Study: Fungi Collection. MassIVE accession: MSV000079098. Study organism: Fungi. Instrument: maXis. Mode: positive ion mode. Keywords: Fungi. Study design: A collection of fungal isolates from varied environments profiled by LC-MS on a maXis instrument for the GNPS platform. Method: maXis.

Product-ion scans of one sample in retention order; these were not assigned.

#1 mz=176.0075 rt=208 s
ms2 = [(116.005, 100), (107.000, 77), (146.006, 65), (137.001, 61), (97.994, 50), (125.009, 23), (117.002, 17), (148.004, 15), (147.005, 15), (107.995, 14), (108.992, 10), (89.979, 10), (101.004, 9), (118.001, 8), (140.005, 8), (98.988, 8), (99.990, 8), (138.001, 7), (139.052, 5), (126.008, 5), (106.864, 4), (138.996, 4)]

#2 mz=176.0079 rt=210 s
ms2 = [(116.005, 100), (146.006, 88), (106.999, 77), (137.000, 66), (97.994, 39), (147.002, 23), (125.014, 17), (137.998, 12), (108.997, 11), (138.994, 7), (117.001, 7), (99.989, 7), (107.998, 6), (101.007, 6), (136.966, 5), (140.002, 4), (118.004, 4)]

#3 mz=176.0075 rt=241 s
ms2 = [(116.005, 100), (146.007, 77), (106.999, 69), (137.000, 61), (97.994, 55), (147.006, 26), (125.010, 24), (117.000, 18), (137.993, 16), (138.998, 14), (99.992, 14), (126.010, 8), (107.996, 8), (101.002, 8), (134.982, 6), (127.012, 5), (136.954, 5), (108.994, 4), (89.978, 4), (90.981, 4)]

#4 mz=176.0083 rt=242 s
ms2 = [(116.005, 100), (106.999, 80), (146.007, 57), (137.001, 48), (97.994, 46), (125.011, 23), (138.000, 19), (147.009, 16), (117.001, 8), (107.997, 8), (98.987, 5), (101.002, 4), (90.978, 4), (108.984, 4), (117.994, 4), (99.994, 4), (99.980, 4), (148.007, 4)]

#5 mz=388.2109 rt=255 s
ms2 = [(177.088, 100), (207.098, 63), (283.148, 56), (359.204, 33), (388.216, 16), (370.207, 13), (372.216, 11), (232.958, 7), (386.321, 7), (152.940, 6), (327.160, 6), (230.964, 6), (329.178, 5), (377.221, 5), (354.207, 5), (370.180, 5), (369.196, 5), (136.977, 4), (310.976, 4), (308.965, 4), (326.984, 4), (253.137, 4)]

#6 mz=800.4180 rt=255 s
ms2 = [(413.209, 100), (410.191, 62), (414.221, 22), (411.188, 16), (408.159, 11), (467.314, 9), (797.391, 7), (415.176, 6), (408.190, 6), (409.149, 5), (412.259, 5), (412.185, 5), (195.085, 5), (488.273, 5), (467.280, 5), (408.250, 4), (413.289, 4)]

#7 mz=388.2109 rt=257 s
ms2 = [(177.089, 100), (283.153, 72), (207.098, 46), (388.207, 18), (359.205, 17), (372.222, 8), (370.203, 7), (301.148, 6), (330.129, 6), (230.936, 6), (354.186, 5), (230.962, 5), (253.140, 5), (274.143, 5), (329.192, 5), (152.939, 5), (170.952, 4), (155.110, 4), (308.975, 4)]

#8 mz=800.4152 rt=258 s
ms2 = [(413.214, 100), (410.195, 61), (411.199, 21), (414.213, 17), (800.425, 11), (409.185, 6), (381.190, 6), (412.221, 6), (466.310, 5), (408.165, 5), (412.289, 5), (407.195, 5), (409.991, 5), (504.269, 4), (797.414, 4), (448.293, 4)]

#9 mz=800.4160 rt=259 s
ms2 = [(413.212, 100), (410.193, 59), (411.202, 19), (414.212, 16), (412.203, 5)]

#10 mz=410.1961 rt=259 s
ms2 = [(410.199, 100), (395.154, 20), (395.192, 19), (155.116, 18), (325.121, 17), (394.190, 15), (408.141, 15), (164.073, 14), (159.112, 13), (393.260, 13)]

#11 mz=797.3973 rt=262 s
ms2 = [(410.197, 100), (413.207, 24), (411.198, 13), (408.178, 8), (412.210, 7), (414.205, 7), (797.390, 5), (758.385, 5), (243.950, 5), (409.263, 5), (795.390, 4)]

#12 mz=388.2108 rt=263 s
ms2 = [(388.212, 100), (177.088, 72), (283.153, 38), (207.093, 37), (372.220, 32), (152.943, 29), (354.210, 27), (274.141, 23), (370.207, 20), (276.121, 18), (242.157, 16), (373.192, 16), (386.194, 14), (216.087, 14), (230.122, 13), (304.142, 13), (230.957, 12), (272.146, 12), (258.146, 12), (328.163, 11), (329.131, 11), (284.197, 10), (300.126, 10), (371.177, 10), (295.231, 10), (240.134, 10), (369.156, 10), (256.114, 9)]
